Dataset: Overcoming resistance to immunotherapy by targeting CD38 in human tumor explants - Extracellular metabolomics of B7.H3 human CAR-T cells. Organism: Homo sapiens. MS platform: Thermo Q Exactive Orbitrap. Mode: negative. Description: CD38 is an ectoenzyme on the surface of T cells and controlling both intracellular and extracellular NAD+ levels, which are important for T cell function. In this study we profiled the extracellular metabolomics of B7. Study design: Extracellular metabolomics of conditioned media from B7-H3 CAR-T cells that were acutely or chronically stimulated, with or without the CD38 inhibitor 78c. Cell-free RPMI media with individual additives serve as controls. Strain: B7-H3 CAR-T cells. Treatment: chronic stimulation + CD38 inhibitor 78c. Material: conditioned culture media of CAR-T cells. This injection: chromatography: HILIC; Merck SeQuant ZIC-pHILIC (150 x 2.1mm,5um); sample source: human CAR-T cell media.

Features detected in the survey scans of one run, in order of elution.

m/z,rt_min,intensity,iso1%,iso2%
343.041,8.99,7.0e5,-,-
324.065,8.99,4.1e5,-,-
269.013,9.01,2.8e6,-,-
336.062,9.01,1.1e6,-,-
337.106,9.01,1.0e6,-,-
191.037,9.01,8.7e5,-,-
179.020,9.01,5.5e5,-,-
276.072,9.01,4.9e5,-,-
331.088,9.03,1.5e6,-,-
335.042,9.03,1.2e6,-,-
387.060,9.03,1.0e6,-,-
199.805,9.03,1.0e6,-,-
224.995,9.03,1.0e6,-,-
368.088,9.03,1.0e6,-,-
373.044,9.03,9.0e5,-,-
268.017,9.03,8.4e5,-,-
140.035,9.03,4.7e5,-,-
173.045,9.03,4.4e5,-,-
337.058,9.05,2.9e6,-,-
235.046,9.05,2.4e6,-,-
222.998,9.05,1.8e6,-,-
309.063,9.05,1.6e6,-,-
197.808,9.05,1.6e6,-,-
345.104,9.05,1.5e6,-,-
92.047,9.05,1.5e6,-,-
526.126,9.05,1.3e6,-,-
112.040,9.05,1.1e6,-,-
270.091,9.05,9.8e5,-,-
298.114,9.05,7.5e5,-,-
182.082,9.05,5.4e5,-,-
138.056,9.05,4.4e5,-,-
88.274,9.05,3.9e5,-,-
138.020,9.05,3.7e5,-,-
152.071,9.05,2.8e5,-,-
112.051,9.07,2.3e6,-,-
532.156,9.07,2.1e6,-,-
268.103,9.07,2.0e6,-,-
159.030,9.07,1.9e6,-,-
527.123,9.07,1.8e6,27,-
540.141,9.07,1.8e6,-,-
